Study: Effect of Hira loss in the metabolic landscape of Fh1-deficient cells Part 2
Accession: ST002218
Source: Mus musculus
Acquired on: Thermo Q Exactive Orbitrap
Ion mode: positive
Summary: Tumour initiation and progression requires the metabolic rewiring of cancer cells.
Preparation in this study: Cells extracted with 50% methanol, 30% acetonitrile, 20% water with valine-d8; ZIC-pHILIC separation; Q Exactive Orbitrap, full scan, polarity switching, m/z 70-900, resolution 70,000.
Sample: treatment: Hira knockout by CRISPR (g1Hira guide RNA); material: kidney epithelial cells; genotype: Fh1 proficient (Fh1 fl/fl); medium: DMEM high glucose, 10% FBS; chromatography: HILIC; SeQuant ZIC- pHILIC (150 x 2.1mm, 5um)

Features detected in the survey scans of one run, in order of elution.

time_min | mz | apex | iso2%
10.94 | 829.969 | 3.2e5 | -
10.94 | 148.038 | 3.2e5 | -
10.94 | 830.165 | 2.9e5 | -
10.94 | 136.112 | 2.6e5 | -
10.94 | 130.065 | 2.4e5 | -
10.94 | 308.147 | 2.1e5 | -
10.94 | 125.071 | 2.0e5 | -
10.96 | 427.151 | 5.6e5 | -
10.96 | 288.253 | 3.3e5 | -
10.96 | 81.045 | 3.2e5 | -
10.96 | 545.128 | 3.1e5 | -
10.98 | 131.034 | 1.0e6 | -
10.98 | 212.104 | 8.5e5 | -
10.98 | 400.244 | 6.3e5 | -
10.98 | 333.176 | 5.8e5 | -
10.98 | 189.087 | 4.5e5 | -
10.98 | 131.047 | 4.0e5 | -
10.98 | 212.011 | 2.7e5 | -
10.98 | 277.103 | 2.2e5 | -
11.00 | 88.076 | 7.5e5 | -
11.00 | 295.113 | 5.1e5 | -
11.00 | 172.060 | 3.5e5 | -
11.00 | 85.028 | 3.2e5 | -
11.00 | 830.231 | 2.9e5 | -
11.00 | 386.192 | 2.8e5 | -
11.00 | 474.061 | 2.4e5 | -
11.00 | 80.049 | 2.3e5 | -
11.00 | 550.285 | 2.1e5 | -
11.00 | 175.071 | 1.1e5 | -
11.02 | 637.156 | 1.1e6 | -
11.02 | 246.079 | 7.6e5 | -
11.02 | 148.070 | 5.3e5 | -
11.02 | 148.047 | 4.3e5 | -
11.02 | 391.182 | 3.2e5 | -
11.02 | 238.045 | 3.1e5 | -
11.02 | 84.064 | 2.1e5 | -
11.02 | 130.090 | 2.0e5 | -
11.02 | 226.038 | 1.1e5 | -
11.02 | 247.048 | 1.1e5 | -
11.04 | 212.106 | 9.5e5 | -
11.04 | 346.047 | 5.5e5 | -
11.04 | 190.071 | 4.4e5 | -
11.04 | 380.129 | 4.1e5 | -
11.04 | 298.097 | 3.8e5 | -
11.04 | 212.127 | 3.5e5 | -
11.04 | 164.092 | 3.2e5 | -
11.04 | 352.055 | 2.9e5 | -
11.04 | 659.137 | 2.4e5 | -
11.04 | 151.068 | 2.4e5 | -
11.04 | 329.193 | 2.2e5 | -
11.04 | 542.164 | 1.2e5 | -
11.04 | 235.080 | 1.0e5 | -
11.07 | 490.177 | 8.0e5 | -
11.07 | 556.191 | 3.5e5 | -
11.07 | 212.065 | 3.3e5 | -
11.07 | 309.129 | 2.9e5 | -
11.07 | 830.944 | 2.5e5 | -
11.07 | 100.112 | 2.2e5 | -
11.07 | 73.065 | 1.9e5 | -
11.07 | 254.994 | 1.5e5 | -
11.07 | 564.358 | 1.4e5 | -
11.09 | 365.105 | 8.4e5 | -
11.09 | 460.196 | 5.2e5 | -
11.09 | 270.148 | 3.9e5 | -
11.09 | 271.090 | 3.8e5 | -
11.09 | 831.112 | 2.6e5 | -
11.09 | 231.097 | 2.4e5 | -
11.09 | 313.175 | 2.3e5 | -
11.09 | 99.055 | 2.2e5 | -
11.09 | 172.097 | 1.9e5 | -
11.11 | 513.139 | 1.1e6 | -
11.11 | 98.984 | 1.0e6 | -
11.13 | 432.174 | 6.5e5 | -
11.13 | 304.114 | 5.5e5 | -
11.13 | 404.236 | 3.2e5 | -
11.15 | 263.087 | 8.6e5 | -
11.15 | 489.195 | 7.0e5 | -
11.15 | 71.072 | 1.2e5 | -
11.15 | 108.081 | 1.2e5 | -
11.19 | 184.052 | 1.1e6 | -
11.19 | 104.107 | 8.8e5 | -
11.19 | 195.123 | 4.6e5 | -
11.21 | 86.095 | 5.7e5 | -
11.21 | 184.278 | 5.6e5 | -
11.21 | 205.143 | 5.1e5 | -
11.21 | 428.109 | 5.0e5 | -
11.21 | 560.216 | 4.2e5 | -
11.23 | 733.270 | 9.6e5 | -
11.23 | 561.194 | 5.0e5 | -
11.25 | 86.096 | 8.1e5 | -
11.25 | 166.026 | 6.4e5 | -
11.25 | 80.972 | 3.9e5 | -
11.25 | 91.988 | 2.1e5 | -
11.27 | 187.080 | 9.3e5 | -
11.27 | 104.107 | 8.7e5 | -
11.27 | 156.042 | 7.9e5 | -
11.27 | 162.076 | 6.6e5 | -
11.27 | 641.737 | 6.3e5 | -
11.27 | 91.784 | 3.8e5 | -
11.27 | 71.072 | 3.0e5 | -
